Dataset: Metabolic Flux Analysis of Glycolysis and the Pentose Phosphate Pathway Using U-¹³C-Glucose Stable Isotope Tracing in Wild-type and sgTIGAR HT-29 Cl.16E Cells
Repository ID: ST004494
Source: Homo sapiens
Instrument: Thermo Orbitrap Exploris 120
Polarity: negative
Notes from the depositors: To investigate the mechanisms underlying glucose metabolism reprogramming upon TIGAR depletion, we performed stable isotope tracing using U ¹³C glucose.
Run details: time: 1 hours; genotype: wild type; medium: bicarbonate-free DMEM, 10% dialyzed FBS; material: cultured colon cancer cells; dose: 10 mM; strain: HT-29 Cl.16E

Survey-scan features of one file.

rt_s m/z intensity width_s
276 581.1041 4.0e5 4
276 249.0468 7.1e5 5
276 331.0500 5.3e5 5
276 555.0772 5.2e5 5
276 723.1283 4.1e5 3
276 829.0927 2.0e5 2
276 165.0404 1.3e6 1
276 577.0591 4.1e5 4
276 413.0530 9.5e5 5
276 473.0741 6.4e5 5
276 495.0561 5.2e5 4
276 85.0043 4.4e5 10
276 719.0834 3.0e5 4
276 280.0286 2.6e5 5
276 659.0622 2.6e5 2
277 165.0405 1.4e6 1
277 637.0803 4.1e5 3
277 743.0449 3.1e5 3
277 825.0478 2.5e5 2
277 116.9286 5.0e5 4
277 143.9915 4.5e5 2
277 661.0416 2.3e5 3
277 260.0235 2.3e5 3
278 469.0292 1.2e6 4
278 656.9967 6.3e5 3
278 116.9725 2.8e5 2
278 715.0387 2.3e5 4
278 551.0324 1.0e6 4
278 574.9936 5.0e5 3
278 738.9998 5.0e5 3
278 410.9873 4.0e5 4
278 821.0030 2.9e5 3
278 194.9059 2.5e5 3
278 509.0217 2.5e5 4
278 633.0354 6.8e5 3
278 345.0155 2.9e5 4
278 427.0187 2.2e5 4
278 672.9706 2.1e5 3
279 143.9915 4.9e5 2
279 172.9579 3.7e5 5
279 78.9590 2.2e5 3
279 223.0283 4.5e5 43
279 492.9905 3.4e5 4
280 203.0285 8.3e5 4
280 154.9474 6.4e5 5
280 112.0517 4.9e5 7
280 176.0442 2.8e5 4
280 832.0965 2.0e5 2
280 95.0251 1.2e6 1
280 135.0299 1.0e6 3
280 137.0357 7.1e5 4
280 322.1133 5.6e5 2
280 170.0572 5.2e5 5
280 93.0458 4.6e5 4
280 481.0081 4.6e5 2
280 563.0112 4.1e5 2
280 286.1021 3.5e5 3
280 295.1024 2.5e5 2
280 164.0387 2.2e5 4
280 155.0593 2.2e5 3
280 331.1137 2.2e5 3
280 562.1259 4.5e5 3
280 644.1291 2.6e5 3
280 110.0724 2.2e5 3
280 645.0144 2.2e5 2
280 130.0510 2.1e5 7
280 428.2150 2.0e5 5
280 198.0132 4.2e5 2
280 399.0050 3.4e5 2
280 136.0517 2.6e5 5
280 819.2290 2.6e5 2
280 147.0299 2.0e5 5
281 213.0493 1.3e6 2
281 480.1228 8.8e5 3
281 107.0453 5.9e5 1
281 153.0282 4.4e5 2
281 319.0912 4.4e5 2
281 234.9989 2.6e5 3
281 76.0311 2.5e5 2
281 473.1624 2.4e5 4
281 402.1646 2.3e5 2
281 634.1580 2.3e5 2
281 253.0094 2.3e5 4
281 95.0251 1.7e6 2
281 388.1490 1.4e6 2
281 89.0244 1.1e6 19
281 70.0299 7.7e5 2
281 78.9590 6.2e5 4
281 152.9958 6.0e5 4
281 737.2258 5.8e5 2
281 655.2226 5.4e5 2
281 71.0251 3.7e5 2
281 106.0418 3.4e5 1
281 267.0712 3.3e5 2
281 257.0432 2.9e5 3
281 132.0433 2.6e5 2
281 288.0918 2.0e5 2
281 292.0723 2.0e5 2
281 398.1197 1.9e6 3
281 72.0091 1.4e6 2
281 76.0315 1.1e6 1
281 573.2194 7.7e5 2
281 171.0064 6.8e5 3
281 168.0431 3.8e5 3
281 111.0200 2.7e5 3
281 134.0563 2.1e5 2
282 245.0755 1.1e6 2
282 184.0591 8.8e5 3
282 425.0808 5.3e5 6
282 784.1500 4.0e5 3
282 552.1551 2.4e5 2
282 186.0384 1.6e6 1
282 261.0808 1.5e6 2
282 203.0866 6.5e5 5
282 228.0642 5.6e5 3
282 240.0602 3.1e5 2
282 359.1588 2.5e5 2
282 364.1482 1.9e5 2
282 144.0278 4.4e5 4
282 122.0724 3.0e5 4
282 229.0805 2.1e5 3
282 607.1475 1.9e5 2
282 202.0788 1.4e6 5
282 84.0455 6.9e5 3
282 209.1547 3.7e5 4
282 284.0968 2.4e5 2
282 525.1441 2.1e5 2
282 298.0309 2.0e5 2
283 232.0570 2.2e5 2
283 192.0229 7.3e5 2
283 237.0800 2.8e5 2
283 105.0323 2.3e5 3
283 216.0238 1.2e6 2
283 446.1515 1.2e6 2
283 458.1918 4.7e5 3
283 268.0415 3.1e5 6
283 395.0659 3.1e5 3
283 165.0405 1.8e6 3
283 477.0691 4.0e5 2
283 341.1089 2.4e5 3
284 146.9660 1.0e6 1
284 522.0904 2.6e5 2
284 377.0856 1.9e5 7
284 520.1883 9.8e5 2
284 404.1046 5.2e5 6
284 559.0721 2.8e5 3
284 161.9939 2.8e5 4
285 432.0476 4.6e5 4
285 514.0506 3.6e5 4
285 172.9580 2.6e5 5
285 596.0538 2.5e5 5
285 116.0717 2.5e5 9
285 158.9391 2.4e5 14
285 160.9355 1.9e5 4
285 179.0561 1.7e6 1
285 350.0445 4.1e5 5
285 146.9660 1.7e6 2
285 415.1458 6.9e5 3
285 154.9474 4.4e5 4
285 194.9059 3.5e5 3
285 475.1669 2.2e5 3
286 478.1414 1.1e6 3
286 573.1154 1.9e5 4
286 180.0600 1.0e6 2
286 87.0087 9.5e5 1
286 195.0510 1.4e6 2
286 451.1224 2.5e5 3
287 112.9856 3.5e5 3
287 165.0404 2.0e6 1
287 308.0988 1.6e6 2
287 311.1088 1.2e6 3
287 118.0510 1.2e6 2
287 125.0244 6.3e5 1
287 76.0314 5.5e5 2
287 284.0987 5.4e5 3
287 72.0091 5.2e5 3
287 90.0188 4.8e5 2
287 286.1239 4.2e5 2
287 71.0138 4.0e5 1
287 97.0295 3.5e5 3
287 73.0295 3.1e5 5
287 280.1039 2.8e5 2
287 107.0454 1.4e6 3
287 159.0299 9.4e5 2
287 99.0088 7.4e5 2
287 367.1053 7.3e5 3
287 101.0244 6.0e5 3
287 170.0572 3.8e5 3
287 427.0187 2.9e5 19
287 509.0218 2.8e5 19
287 162.0683 2.8e5 2
287 193.0353 2.7e5 3
287 113.0244 2.5e5 3
287 614.9860 2.3e5 19
287 366.1088 2.1e5 3
288 117.0194 1.3e6 2
288 387.0261 1.2e6 20
288 469.0292 7.5e5 20
288 85.0295 7.4e5 3
288 155.0656 6.0e5 3
